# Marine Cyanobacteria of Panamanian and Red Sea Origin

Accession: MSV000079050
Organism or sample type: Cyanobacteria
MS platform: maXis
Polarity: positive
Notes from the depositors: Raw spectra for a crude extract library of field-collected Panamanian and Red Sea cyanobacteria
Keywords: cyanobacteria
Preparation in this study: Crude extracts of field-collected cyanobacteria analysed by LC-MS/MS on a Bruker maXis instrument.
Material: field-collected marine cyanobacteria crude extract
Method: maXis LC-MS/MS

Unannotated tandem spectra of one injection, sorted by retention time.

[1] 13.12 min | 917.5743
strong [over 25%]: 917.576; 639.278; 579.258; 607.253; 580.263; 591.260
weak [up to 25%]: 565.245; 552.271; 885.548; 640.281

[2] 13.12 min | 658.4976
strong [over 25%]: 658.502; 225.076
weak [up to 25%]: 207.065; 546.377; 489.319; 549.338; 377.193; 601.442; 226.077; 179.070

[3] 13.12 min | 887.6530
strong [over 25%]: 887.657; 885.552
weak [up to 25%]: 607.255; 609.270; 775.533; 776.530; 610.262; 548.236; 146.119; 608.254

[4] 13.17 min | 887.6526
strong [over 25%]: 887.658; 885.551; 607.254
weak [up to 25%]: 775.533; 609.267; 608.263; 776.532; 548.245; 610.281; 547.235

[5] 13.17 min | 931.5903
strong [over 25%]: 931.597; 653.295; 607.256; 566.283; 565.276
weak [up to 25%]: 928.684; 929.674; 654.301; 593.272; 547.233

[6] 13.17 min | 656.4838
strong [over 25%]: 656.490; 544.363; 601.440; 337.207; 225.079; 432.234; 489.326; 207.066
weak [up to 25%]: 467.335; 378.270

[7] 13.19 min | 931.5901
strong [over 25%]: 931.598; 653.297; 565.280; 928.685; 566.285; 607.254
weak [up to 25%]: 323.111; 929.675; 593.275; 654.300

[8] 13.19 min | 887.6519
strong [over 25%]: 887.657; 885.549
weak [up to 25%]: 607.256; 609.265; 775.535; 547.234; 549.256; 608.279; 608.268; 610.273

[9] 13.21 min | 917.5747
strong [over 25%]: 917.583; 639.284; 607.252; 915.601; 591.259; 579.262; 552.274; 640.291; 637.304; 503.242

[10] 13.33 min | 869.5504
strong [over 25%]: 869.559; 591.259; 592.261
weak [up to 25%]: 593.269; 866.590; 867.566; 865.521; 380.275; 865.633; 866.532

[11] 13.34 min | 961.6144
strong [over 25%]: 961.621; 959.665; 958.654
weak [up to 25%]: 901.592; 349.129; 367.139; 957.657; 350.125; 423.201; 331.115

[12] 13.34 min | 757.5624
strong [over 25%]: 757.565
weak [up to 25%]: 515.382; 645.435; 432.233; 646.430; 754.657; 281.048; 520.352; 433.261; 755.565

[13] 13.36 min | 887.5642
strong [over 25%]: 591.263; 887.571; 609.272; 592.265
weak [up to 25%]: 531.241; 559.236; 610.274; 549.251; 608.265; 532.242

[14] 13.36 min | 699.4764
strong [over 25%]: 699.480
weak [up to 25%]: 613.445; 614.440; 527.412; 683.599; 390.252; 458.386; 529.244; 227.208; 360.240

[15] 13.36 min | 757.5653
strong [over 25%]: 757.573
weak [up to 25%]: 544.367; 432.239; 515.382; 646.453; 561.396; 389.242; 516.391; 543.392; 518.372

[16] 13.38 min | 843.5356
strong [over 25%]: 565.245; 843.544; 503.245; 504.245; 566.249; 521.252
weak [up to 25%]: 567.293; 567.247; 522.262; 783.584

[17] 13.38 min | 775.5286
strong [over 25%]: 775.533
weak [up to 25%]: 663.409; 664.412; 772.551; 771.628; 772.612; 263.090; 491.766; 589.327; 259.185

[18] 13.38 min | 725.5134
strong [over 25%]: 725.516
weak [up to 25%]: 497.307; 313.276; 188.049; 360.230; 723.622; 498.314; 721.629; 723.576; 469.275

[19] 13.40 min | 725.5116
strong [over 25%]: 725.520
weak [up to 25%]: 722.470; 497.310; 498.311; 360.231; 188.051; 721.471; 313.272; 469.281; 239.238

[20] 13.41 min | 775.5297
strong [over 25%]: 775.537
weak [up to 25%]: 285.103; 773.596; 719.487; 664.413; 589.336; 495.296; 117.096; 264.273; 267.091

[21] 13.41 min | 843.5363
strong [over 25%]: 843.540; 565.246; 503.246; 567.295; 566.244; 521.255; 504.245; 568.300
weak [up to 25%]: 492.219; 522.258

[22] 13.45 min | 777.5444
strong [over 25%]: 775.534; 777.555
weak [up to 25%]: 663.412; 267.088; 495.290; 185.136; 774.594; 221.083; 717.506; 203.047

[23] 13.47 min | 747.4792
strong [over 25%]: 511.270; 747.485; 512.272
weak [up to 25%]: 495.291; 497.306; 311.259; 313.268; 493.258; 745.569; 496.296

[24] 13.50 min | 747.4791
strong [over 25%]: 511.269; 747.482; 512.273
weak [up to 25%]: 745.552; 495.289; 513.276; 493.256; 633.439; 497.308; 521.309

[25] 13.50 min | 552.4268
strong [over 25%]: 550.626
weak [up to 25%]: 460.368; 119.086; 298.342; 461.371; 145.097; 173.131; 121.104; 122.109; 211.144

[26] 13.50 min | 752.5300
strong [over 25%]: 752.531; 748.490; 512.270; 750.492; 511.272; 749.488; 392.313; 513.268; 497.308; 496.294

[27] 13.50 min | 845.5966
strong [over 25%]: 845.596; 565.237
weak [up to 25%]: 842.635; 843.534; 567.297; 843.575; 568.298; 843.653; 503.245; 504.244

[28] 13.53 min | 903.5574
strong [over 25%]: 537.228; 903.570; 581.213; 631.254; 555.236; 587.258; 613.248; 625.249
weak [up to 25%]: 599.237; 626.279

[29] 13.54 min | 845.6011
strong [over 25%]: 845.608
weak [up to 25%]: 567.296; 842.646; 566.287; 279.086; 785.586; 843.651; 207.101; 568.299; 786.610

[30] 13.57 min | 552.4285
strong [over 25%]: 550.627; 552.431; 460.367
weak [up to 25%]: 133.100; 461.373; 209.129; 197.130; 105.070; 185.131; 159.116

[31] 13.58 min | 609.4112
strong [over 25%]: 609.415
weak [up to 25%]: 369.226

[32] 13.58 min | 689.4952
strong [over 25%]: 414.239; 689.494; 687.525
weak [up to 25%]: 415.245; 577.372; 200.161; 397.241; 154.120; 242.175; 416.234

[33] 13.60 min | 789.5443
strong [over 25%]: 789.549
weak [up to 25%]: 787.588; 786.580; 677.427; 279.085; 617.403; 235.095; 348.178; 251.092; 217.084

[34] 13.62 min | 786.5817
strong [over 25%]: 786.585; 279.086; 677.417; 729.530; 297.096; 235.096; 565.293; 617.406; 678.427
weak [up to 25%]: 784.572

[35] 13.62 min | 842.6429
strong [over 25%]: 279.085; 842.650; 297.097; 207.103; 785.583; 733.482; 235.100; 565.245; 561.335; 673.470

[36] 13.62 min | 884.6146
strong [over 25%]: 591.262; 609.271; 592.265
weak [up to 25%]: 531.239; 559.235; 549.250; 610.273; 608.264; 869.557; 532.243

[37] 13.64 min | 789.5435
strong [over 25%]: 789.549; 279.087
weak [up to 25%]: 729.525; 677.423; 297.096; 730.527; 787.586; 786.583; 207.102; 617.399

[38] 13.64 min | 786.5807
strong [over 25%]: 279.086; 786.584; 729.527; 617.401; 677.422; 297.096; 207.101; 730.537; 217.086; 261.076

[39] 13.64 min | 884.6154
strong [over 25%]: 591.260; 609.269; 592.263
weak [up to 25%]: 531.239; 549.249; 610.272; 559.234; 608.262; 548.241; 532.242

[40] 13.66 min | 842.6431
strong [over 25%]: 842.648; 279.087; 673.464; 785.588; 733.479; 297.094; 840.617; 730.522; 261.076; 786.581

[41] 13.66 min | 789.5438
strong [over 25%]: 789.548; 279.086
weak [up to 25%]: 297.097; 729.527; 617.403; 786.585; 730.528; 677.421; 207.102; 251.090

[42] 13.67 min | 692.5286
strong [over 25%]: 692.530; 414.239; 415.246
weak [up to 25%]: 416.236; 242.177; 579.382; 467.260; 689.489; 396.224; 109.099

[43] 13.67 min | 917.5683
strong [over 25%]: 917.578; 551.266; 552.269; 639.276
weak [up to 25%]: 915.684; 503.242; 915.576; 146.116; 553.279; 565.241

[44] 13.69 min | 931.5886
strong [over 25%]: 931.591; 653.296; 635.279; 654.298
weak [up to 25%]: 565.268; 593.276; 607.256; 503.244; 609.259; 521.259

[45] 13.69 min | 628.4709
strong [over 25%]: 372.234; 373.234
weak [up to 25%]: 374.241; 628.471; 131.086; 122.095; 166.070; 626.343; 147.128; 296.346

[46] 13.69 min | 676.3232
strong [over 25%]: 676.324; 471.230
weak [up to 25%]: 172.116; 473.234; 323.170; 116.053; 504.208; 581.419; 324.182; 505.203

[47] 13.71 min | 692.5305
strong [over 25%]: 414.239; 692.530; 416.240; 690.501; 689.493; 242.174
weak [up to 25%]: 415.244; 579.387; 442.290; 396.230

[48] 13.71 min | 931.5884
strong [over 25%]: 931.593; 653.294; 565.244; 566.276; 654.300
weak [up to 25%]: 607.254; 593.275; 323.110; 635.294; 623.251

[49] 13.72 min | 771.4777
strong [over 25%]: 771.482; 515.241
weak [up to 25%]: 516.251; 517.256; 353.155; 533.256; 534.256; 297.097; 769.460; 279.085

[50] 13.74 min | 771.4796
strong [over 25%]: 771.484; 515.245
weak [up to 25%]: 533.254; 516.251; 769.568; 517.256; 473.194; 488.251; 233.083; 534.262

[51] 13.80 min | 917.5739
strong [over 25%]: 551.264; 917.575; 552.270; 639.279
weak [up to 25%]: 553.274; 579.261; 607.254; 640.283; 830.566; 831.571

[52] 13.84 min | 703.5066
strong [over 25%]: 703.513
weak [up to 25%]: 591.387; 592.389; 480.263; 645.492; 387.257; 479.258; 701.564; 470.389; 699.622

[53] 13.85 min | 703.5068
strong [over 25%]: 703.514
weak [up to 25%]: 591.388; 592.396; 479.264; 593.395; 367.135; 390.255; 480.268; 461.242; 701.546

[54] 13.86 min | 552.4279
strong [over 25%]: 550.630; 552.434
weak [up to 25%]: 177.166; 183.116; 169.098; 159.115; 550.418; 121.100; 181.101; 267.208

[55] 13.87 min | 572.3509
strong [over 25%]: 572.355
weak [up to 25%]: 313.116; 312.106; 492.251; 338.121; 570.536; 490.259; 491.260; 380.162; 435.220

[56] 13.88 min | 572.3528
strong [over 25%]: 572.357
weak [up to 25%]: 312.106; 338.118; 313.111; 493.267; 490.253; 116.052; 324.104; 569.406; 105.069

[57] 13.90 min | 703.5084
strong [over 25%]: 703.514
weak [up to 25%]: 591.388; 479.262; 592.391; 461.249; 480.263; 593.393; 367.136; 349.130; 701.534

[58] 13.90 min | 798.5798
strong [over 25%]: 798.585; 686.454
weak [up to 25%]: 687.469; 122.095; 118.122; 794.568; 195.005; 501.281; 795.728; 613.436

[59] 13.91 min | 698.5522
strong [over 25%]: 591.388; 479.264
weak [up to 25%]: 253.071; 458.390; 181.049; 207.061; 235.061; 696.617; 551.382; 592.390

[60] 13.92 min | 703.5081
strong [over 25%]: 703.514
weak [up to 25%]: 591.390; 592.391; 479.262; 480.262; 461.252; 593.391; 481.263; 349.126; 701.518

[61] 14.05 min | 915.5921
strong [over 25%]: 915.605; 591.263
weak [up to 25%]: 638.309; 577.279; 639.284; 637.305; 559.236; 636.290; 531.239; 592.266

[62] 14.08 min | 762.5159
strong [over 25%]: 663.457; 551.330; 495.267; 664.458
weak [up to 25%]: 665.458; 726.380; 725.380; 607.386; 100.074; 552.332

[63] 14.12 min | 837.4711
strong [over 25%]: 837.472; 175.123; 172.110; 176.142
weak [up to 25%]: 581.237; 583.250; 203.150; 582.231; 173.113; 584.250

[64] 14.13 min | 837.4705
strong [over 25%]: 837.474; 581.232; 175.123; 172.112
weak [up to 25%]: 173.077; 173.112; 583.250; 176.143; 584.248; 174.126

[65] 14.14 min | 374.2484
strong [over 25%]: 374.251
weak [up to 25%]: 174.141; 140.050; 166.073; 305.152; 172.125; 139.054; 343.219; 261.161

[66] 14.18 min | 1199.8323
strong [over 25%]: 537.394; 538.397
weak [up to 25%]: 685.437; 539.396; 1199.849; 686.437; 687.442; 663.470; 664.451; 540.394

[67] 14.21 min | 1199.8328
strong [over 25%]: 537.396; 538.393; 686.429
weak [up to 25%]: 685.436; 1199.834; 539.400; 269.222; 697.961; 539.542; 538.307
